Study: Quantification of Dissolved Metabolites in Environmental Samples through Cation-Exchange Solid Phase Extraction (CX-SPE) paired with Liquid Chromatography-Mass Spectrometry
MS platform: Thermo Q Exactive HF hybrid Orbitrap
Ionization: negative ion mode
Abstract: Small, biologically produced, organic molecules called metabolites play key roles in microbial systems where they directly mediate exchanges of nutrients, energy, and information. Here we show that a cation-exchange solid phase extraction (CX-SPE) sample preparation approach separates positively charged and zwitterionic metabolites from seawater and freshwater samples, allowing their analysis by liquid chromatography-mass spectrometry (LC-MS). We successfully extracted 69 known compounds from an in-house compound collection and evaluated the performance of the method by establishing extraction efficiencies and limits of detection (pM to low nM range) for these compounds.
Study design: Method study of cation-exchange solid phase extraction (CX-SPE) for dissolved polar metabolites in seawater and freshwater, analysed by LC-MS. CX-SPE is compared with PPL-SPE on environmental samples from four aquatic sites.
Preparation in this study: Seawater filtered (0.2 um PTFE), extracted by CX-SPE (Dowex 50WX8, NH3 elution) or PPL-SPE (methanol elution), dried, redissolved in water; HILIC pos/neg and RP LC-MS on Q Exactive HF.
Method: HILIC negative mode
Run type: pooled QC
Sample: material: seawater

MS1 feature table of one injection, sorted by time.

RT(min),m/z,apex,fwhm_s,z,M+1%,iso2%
17.30,113.035,1.3e5,136,-,-,-
17.30,212.018,5.1e4,76,-,-,-
17.35,61.996,2.5e5,36,-,-,-
17.35,212.877,4.2e4,64,-,-,-
17.37,166.014,5.0e4,6,-,-,-
17.38,138.987,4.7e4,117,-,-,-
17.38,109.003,3.8e4,10,-,-,-
17.43,96.056,1.5e5,43,-,-,-
17.43,94.004,1.2e5,9,-,-,-
17.43,117.020,6.3e4,6,-,-,-
17.43,109.051,4.1e4,17,-,-,-
17.43,230.069,3.9e4,32,-,-,-
17.43,188.083,3.8e4,18,-,-,-
17.47,119.035,4.4e4,25,-,-,-
17.52,209.009,1.3e5,11,-,-,-
17.53,170.047,4.7e4,42,-,-,-
17.58,258.922,6.5e4,121,-,-,-
17.58,219.005,4.7e4,27,-,-,-
17.60,90.970,1.1e5,193,-,-,-
17.61,61.996,2.7e5,16,-,-,-
17.61,152.035,3.7e4,60,-,-,-
17.65,99.044,4.6e4,80,-,-,-
17.65,103.039,3.9e4,60,-,-,-
17.65,138.940,3.8e4,71,-,-,-
17.78,112.936,4.6e4,11,-,-,-
17.80,61.017,1.5e5,5,-,-,-
17.85,360.889,5.3e4,66,-,-,-
17.86,119.035,4.8e4,22,-,-,-
17.88,170.028,4.4e4,140,-,-,-
17.90,94.004,1.1e5,8,-,-,-
17.90,181.073,5.0e4,53,-,-,-
17.90,244.084,4.2e4,64,-,-,-
17.90,82.960,3.9e4,37,-,-,-
17.90,176.065,3.8e4,23,-,-,-
17.90,129.018,3.7e4,19,-,-,-
17.90,187.073,3.7e4,30,-,-,-
17.96,61.001,2.7e5,6,-,-,-
17.98,125.899,7.2e4,91,-,-,-
17.98,151.070,4.3e4,20,-,-,-
18.03,61.027,5.5e4,49,-,-,-
